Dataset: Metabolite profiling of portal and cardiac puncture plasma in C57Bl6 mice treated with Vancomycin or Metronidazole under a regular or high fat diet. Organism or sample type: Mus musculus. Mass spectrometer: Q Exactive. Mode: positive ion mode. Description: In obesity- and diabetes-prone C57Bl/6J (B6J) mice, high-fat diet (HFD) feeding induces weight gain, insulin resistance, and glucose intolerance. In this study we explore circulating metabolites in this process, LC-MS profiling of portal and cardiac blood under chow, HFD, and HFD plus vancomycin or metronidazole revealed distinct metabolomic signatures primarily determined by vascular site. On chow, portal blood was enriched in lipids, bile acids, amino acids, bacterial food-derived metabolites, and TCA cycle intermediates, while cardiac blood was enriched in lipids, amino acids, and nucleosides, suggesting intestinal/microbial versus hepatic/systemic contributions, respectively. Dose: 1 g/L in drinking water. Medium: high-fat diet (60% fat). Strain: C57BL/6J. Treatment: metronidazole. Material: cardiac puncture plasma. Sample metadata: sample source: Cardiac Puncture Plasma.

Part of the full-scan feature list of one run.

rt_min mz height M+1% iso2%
3.11 160.132 1.9e5 - -
3.11 100.075 7.4e5 - -
3.12 212.163 8.7e5 - -
3.12 245.093 1.9e5 - -
3.12 131.117 7.3e5 - -
3.12 97.039 4.7e5 - -
3.12 348.124 3.2e5 - -
3.12 171.050 2.6e5 - -
3.13 448.048 2.1e5 - -
3.14 111.055 1.0e6 - -
3.14 74.096 6.2e5 - -
3.15 208.096 2.9e5 - -
3.17 76.384 1.8e5 - -
3.19 114.037 4.5e5 - -
3.20 131.533 3.2e5 - -
3.20 111.020 2.0e5 - -
3.20 286.210 3.0e6 15 -
3.20 160.096 1.9e6 - -
3.20 251.101 4.6e5 - -
3.20 224.090 3.9e5 14 -
3.20 689.472 2.7e5 - -
3.21 269.184 1.5e6 15 -
3.21 86.096 3.7e5 - -
3.22 135.101 2.6e5 - -
3.22 142.085 2.2e5 - -
3.22 669.456 1.8e5 - -
3.24 160.096 2.0e6 8 -
3.24 100.075 1.2e6 6 -
3.24 131.117 6.8e5 - -
3.24 223.153 7.6e5 - -
3.24 156.039 3.6e5 - -
3.24 194.047 2.7e5 - -
3.24 291.168 2.2e6 - -
3.24 76.272 6.2e5 - -
3.24 708.445 3.9e5 - -
3.24 668.453 3.8e5 - -
3.24 331.268 2.5e5 - -
3.25 124.086 5.2e5 - -
3.27 688.469 1.5e6 - -
3.27 292.171 3.5e5 14 -
3.27 76.384 2.2e5 - -
3.28 498.397 2.1e5 - -
3.29 731.521 3.8e5 41 12
3.29 160.096 1.4e6 - -
3.30 146.080 2.6e5 - -
3.30 74.351 2.3e5 - -
3.33 74.351 3.0e5 - -
3.33 74.350 1.9e5 - -
3.34 687.166 3.8e5 - -
3.35 144.981 2.6e5 - -
3.35 100.075 7.0e5 - -
3.35 74.350 3.8e5 - -
3.36 658.201 1.7e5 - -
3.36 615.180 3.3e5 - -
3.37 654.126 3.6e5 47 44
3.37 611.245 3.4e5 43 -
3.37 619.158 2.6e5 38 15
3.37 649.168 1.9e5 - -
3.37 678.169 1.9e5 37 -
3.38 632.166 2.2e6 46 12
3.38 685.168 1.1e6 42 -
3.38 667.179 6.6e5 38 -
3.38 700.132 5.4e5 40 30
3.38 665.164 3.0e5 34 -
3.38 652.148 1.8e6 39 25
3.38 668.142 1.8e6 32 27
3.38 614.176 8.3e5 - -
3.38 684.137 5.4e5 37 34
3.38 631.157 4.2e5 - -
3.38 657.198 4.1e5 - -
3.38 74.351 4.0e5 - -
3.38 774.213 3.9e5 44 14
3.38 648.161 2.0e5 - -
3.39 199.143 1.1e6 - -
3.39 682.120 1.7e5 56 -
3.41 114.091 5.9e5 - -
3.41 79.021 3.4e5 - -
3.41 165.111 5.4e5 - -
3.42 697.205 3.5e5 42 -
3.42 651.138 3.1e5 - -
3.42 674.129 2.1e5 43 36
3.43 114.091 6.1e5 8 -
3.43 74.096 4.6e5 - -
3.44 667.135 1.6e6 - -
3.44 114.091 6.1e5 - -
3.46 74.060 2.2e5 - -
3.47 159.050 3.1e6 - -
3.47 114.091 5.6e5 - -
3.47 666.126 4.6e5 - -
3.47 669.130 3.4e5 - -
3.47 702.103 2.1e5 35 59
3.48 703.134 5.5e5 - -
3.48 116.045 8.8e5 - -
3.49 704.137 2.3e5 - -
3.50 705.131 3.5e5 - -
3.52 208.063 6.2e5 - -
3.52 650.132 4.0e5 - -
3.54 114.054 2.7e5 - -
3.55 132.065 2.4e5 - -
3.55 238.106 1.7e5 - -
3.56 116.045 1.5e6 - -
3.56 281.194 2.4e5 - -
3.59 188.065 1.1e6 - -
3.59 211.188 1.0e6 10 -
3.59 156.039 3.6e5 - -
3.59 211.070 2.6e5 - -
3.61 116.045 1.8e6 - -
3.61 231.071 1.8e6 - -
3.61 199.045 3.2e5 - -
3.63 181.032 3.0e5 - -
3.63 124.058 8.7e5 - -
3.64 254.100 2.7e5 - -
3.64 121.067 2.4e5 - -
3.64 131.056 1.9e5 - -
3.67 309.149 3.8e5 - -
3.67 310.145 7.3e5 - -
3.67 293.119 2.2e5 - -
3.68 74.096 5.9e5 - -
3.68 240.034 5.0e5 - -
3.69 116.045 1.3e6 - -
3.69 247.091 8.3e5 - -
3.69 176.037 5.5e5 - -
3.69 308.129 5.2e5 - -
3.69 413.122 3.2e5 - -
3.69 307.133 2.5e5 - -
3.69 79.021 4.1e5 - -
3.70 726.141 2.7e5 - -
3.70 124.058 2.6e6 - -
3.70 134.026 1.8e5 - -
3.72 115.050 5.0e5 - -
3.72 529.356 1.8e5 - -
3.73 74.096 6.2e5 - -
3.73 414.118 4.1e5 16 -
3.74 210.113 1.8e6 - -
3.74 130.049 1.2e6 - -
3.74 147.076 5.9e5 - -
3.75 193.087 1.4e6 - -
3.75 209.117 5.6e5 - -
3.75 192.090 3.4e5 - -
3.75 123.050 3.0e5 - -
3.75 275.104 2.0e5 - -
3.75 123.051 3.1e5 - -
3.76 129.065 5.1e5 - -
3.76 208.098 3.7e5 12 -
3.76 313.089 9.7e5 - -
3.77 314.085 1.8e6 8 3
3.77 185.127 3.5e5 - -
3.77 263.104 1.7e5 - -
3.79 86.096 2.4e5 - -
3.79 199.107 2.4e5 - -
3.79 342.116 2.0e5 - -
3.80 159.075 2.3e5 - -
3.81 160.071 2.0e5 - -
3.82 369.349 3.6e5 - -
3.82 173.077 1.7e5 - -
3.84 132.065 2.3e5 - -
3.84 209.137 1.0e6 - -
3.84 162.075 2.2e5 - -
3.85 248.111 3.5e5 - -
3.86 168.122 8.4e5 - -
3.86 542.423 2.5e5 - -
3.86 230.101 3.2e5 - -
3.88 175.086 1.2e6 - -
3.88 89.059 2.5e5 - -
3.91 133.085 2.8e5 - -
3.92 86.060 2.1e5 - -
3.96 499.289 3.0e5 - -
3.97 247.073 1.7e5 - -
3.98 498.285 9.4e5 - -
3.98 480.275 9.1e5 29 -
3.98 755.553 3.7e5 - -
4.00 146.059 1.5e6 - -
4.02 250.092 1.9e6 11 -
4.02 139.049 1.3e6 - -
4.02 121.039 5.1e5 9 -
4.03 267.178 5.6e5 - -
4.04 284.204 2.4e5 - -
4.06 107.052 2.5e5 - -
4.08 231.071 5.6e5 - -
4.08 188.066 3.9e5 - -
4.08 275.183 3.9e5 - -
4.08 250.986 3.7e5 - -
4.08 257.173 3.5e5 - -
4.08 229.142 3.0e5 - -
4.08 171.101 1.8e5 - -
4.08 187.095 1.8e5 - -
4.08 273.167 1.8e5 - -
4.08 369.349 4.1e5 37 -
4.11 327.137 3.6e5 - -
4.11 133.054 2.0e5 - -
4.11 203.076 3.2e5 - -
4.11 128.045 2.9e5 - -
4.11 342.246 2.7e5 - -
4.11 679.120 2.2e5 44 35
4.12 616.171 5.9e5 43 -
4.12 194.047 4.8e5 - -
4.12 189.061 4.8e5 - -
4.12 670.178 2.0e5 - -
4.12 183.075 1.9e5 - -
4.12 232.189 2.4e5 21 -
4.12 123.080 1.8e5 - -
4.12 111.091 1.7e5 - -
4.13 104.045 3.1e5 - -
4.13 717.158 2.8e5 - -
4.13 225.158 4.6e5 16 -
4.14 188.073 7.1e5 14 -
4.14 146.055 4.3e5 - -
4.14 586.448 3.6e5 37 -
4.14 155.042 3.0e5 - -
4.14 214.179 5.1e5 15 -
4.14 669.174 4.7e5 - -
4.14 190.106 4.5e5 - -
4.14 484.785 3.8e5 - -
4.14 134.057 3.4e5 - -
4.15 480.789 1.2e6 10 93
4.15 147.075 4.7e5 - -
4.15 144.065 4.6e5 10 -
4.15 470.347 3.7e5 17 -
4.15 664.156 2.6e5 36 -
4.15 116.046 1.9e5 - -
4.15 194.065 1.0e6 7 -
4.15 478.792 4.1e5 18 -
4.15 503.865 3.6e5 20 110
4.17 287.108 2.3e5 - -
4.17 510.203 2.3e5 30 -
4.17 391.050 4.1e5 - -
4.18 442.057 3.8e5 - -
4.18 177.038 3.0e5 - -
4.18 176.091 1.9e5 - -
4.18 218.064 1.9e5 - -
4.18 711.063 1.5e6 15 -
4.18 715.057 1.4e6 - -
4.18 446.051 1.2e6 - -
4.18 267.057 1.1e6 - -
4.18 444.054 1.1e6 - -
4.18 499.054 7.2e5 - -
4.18 159.028 7.1e5 - -
4.18 448.048 6.7e5 - -
4.18 501.051 5.7e5 - -
4.18 441.326 3.2e5 19 -
4.18 175.070 3.1e5 - -
4.18 450.045 2.9e5 - -
4.18 147.050 2.4e5 - -
4.18 495.060 2.1e5 - -
4.18 389.053 1.9e5 - -
4.19 717.054 8.2e5 - -
4.19 158.080 5.7e5 - -
4.19 497.057 5.7e5 - -
4.19 719.052 3.8e5 - -
4.19 162.054 3.3e5 - -
4.19 121.031 2.3e5 - -
4.19 85.039 2.0e5 - -
4.20 141.017 2.3e6 8 -
4.20 499.368 2.2e5 24 -
4.21 503.048 2.8e5 - -
4.21 282.153 2.3e5 - -
4.21 283.173 2.4e5 - -
4.22 204.085 5.7e5 - -
4.22 133.085 2.8e5 - -
4.26 713.060 1.9e6 - -
4.26 374.090 6.3e5 15 -
4.26 179.044 4.0e5 - -
4.26 283.048 3.6e5 - -
4.26 209.054 1.5e6 11 -
4.26 217.103 7.3e5 10 -
4.26 202.070 5.2e5 - -
4.26 212.148 4.9e5 - -
4.26 393.047 4.0e5 - -
4.26 166.049 3.7e5 - -
4.27 155.044 6.1e5 - -
4.27 184.059 3.9e5 12 -
4.27 181.036 1.8e5 - -
4.28 314.089 2.0e5 - -
4.28 298.094 3.2e5 - -
4.28 336.050 9.3e5 - -
4.28 248.093 2.1e5 - -
4.28 395.045 2.1e5 - -
4.30 340.044 1.4e6 - -
4.30 186.075 4.0e5 - -
4.30 154.060 3.3e5 - -
4.30 707.069 2.0e5 - -
4.30 286.101 1.7e5 - -
4.31 138.054 4.6e5 9 -
4.32 287.042 3.8e5 - -
4.32 286.074 1.2e6 6 3
4.33 154.068 2.6e5 - -
4.34 173.066 8.2e5 - -
4.36 338.047 1.7e6 - -
4.36 334.073 2.2e5 - -
4.36 118.086 4.0e5 - -
4.37 463.841 1.7e5 34 -
4.37 709.066 7.6e5 12 -
4.37 179.039 5.5e5 - -
4.37 630.474 1.9e5 42 -
4.37 554.053 1.7e5 - -
4.38 285.045 5.7e5 - -
4.38 492.360 3.3e5 - -
4.38 521.381 2.5e5 - -
4.38 434.319 2.3e5 - -
4.38 153.040 1.0e6 6 -
4.38 342.042 5.7e5 - -
4.38 177.042 5.5e5 - -
4.38 463.340 3.5e5 17 -
4.39 714.058 2.3e5 - -
4.39 553.056 2.1e5 - -
4.39 285.080 5.4e5 - -
4.39 253.163 5.3e5 - -
4.40 173.066 2.9e6 5 1
4.40 102.127 3.0e5 - -
4.40 263.101 2.1e5 - -
4.40 492.862 2.0e5 - -
4.40 270.189 2.4e5 12 -
4.41 130.060 9.7e5 - -
4.41 127.111 3.3e5 - -
4.41 113.034 2.0e5 - -
4.41 302.068 3.6e5 7 -
4.42 93.036 1.6e6 - -
4.42 102.066 7.1e5 - -
4.43 552.057 2.3e5 - -
4.44 121.071 1.0e6 - -
4.44 102.127 3.8e5 - -
4.44 328.230 3.3e5 - -
4.44 311.204 1.7e5 - -
4.46 93.036 2.6e6 3 -
4.46 386.272 2.1e5 - -
4.47 121.071 1.7e6 2 -
4.47 274.120 3.8e5 14 -
4.47 474.203 6.7e5 26 -
4.48 102.066 1.4e6 3 -
4.48 214.154 3.3e5 - -
4.49 280.091 2.6e5 - -
4.49 115.050 3.9e5 6 -
4.52 74.096 2.1e6 - -
4.52 550.626 2.3e5 40 -
4.52 302.068 5.9e5 - -
4.52 102.127 4.9e5 - -
4.53 74.096 2.2e6 - -
4.53 130.049 1.2e6 - -
4.54 543.395 2.4e5 63 -
4.55 485.353 3.1e5 50 -
4.56 144.981 3.7e5 - -
4.56 514.374 3.2e5 65 -
4.56 456.332 2.1e5 - -
4.56 102.127 5.3e5 - -
4.56 150.054 2.2e5 - -
4.56 182.080 2.1e5 - -
4.57 130.049 1.8e6 - -
4.57 180.064 1.5e6 - -
4.58 162.054 2.2e5 - -
4.59 190.070 2.9e6 8 1
4.59 176.054 2.0e6 - -
4.59 158.044 8.0e5 6 -
4.59 172.059 7.5e5 - -
4.59 214.025 2.0e5 - -
4.60 148.060 3.2e5 - -
4.60 74.096 2.2e6 - -
4.60 130.049 2.0e6 - -
4.60 134.044 8.5e5 6 -
4.60 220.018 7.7e5 8 33
4.60 146.979 2.3e5 - -
4.60 233.040 1.8e5 - -
4.61 102.127 6.3e5 - -
4.61 140.106 5.1e5 10 -
4.61 85.028 4.4e5 - -
4.61 201.159 3.3e5 11 -
4.61 74.096 2.1e6 - -
4.61 228.106 2.1e5 - -
4.61 159.075 1.7e5 - -
4.63 305.301 3.5e5 - -
4.63 122.096 2.3e5 - -
4.64 332.328 1.0e6 26 3
4.64 127.038 4.0e5 - -
4.64 137.045 2.3e5 - -
4.64 706.145 2.3e5 - -
4.64 276.072 2.2e5 - -
4.64 565.407 1.9e5 59 -
4.64 118.049 1.8e5 - -
4.64 74.096 2.5e6 - -
4.64 304.297 1.7e6 - -
4.64 180.086 7.2e5 7 -
4.64 162.075 5.2e5 8 -
4.64 285.088 5.2e5 - -
4.64 245.065 4.4e5 7 -
4.64 262.072 3.4e5 - -
4.64 342.137 2.9e5 - -
4.65 83.060 7.5e5 - -
4.65 145.049 4.7e5 9 -
4.65 228.267 2.1e5 20 -
4.65 536.387 1.9e5 57 -
4.65 102.127 7.0e5 7 -
4.65 186.221 4.2e5 11 -
4.65 368.422 1.9e5 - -
4.65 246.058 1.7e5 - -
4.66 262.178 6.3e5 18 -
4.66 261.129 3.4e5 - -
4.66 163.059 3.3e5 - -
4.66 80.020 1.2e6 - -
4.66 261.088 3.9e5 - -
4.67 85.028 6.4e5 - -
4.67 259.073 2.3e5 - -
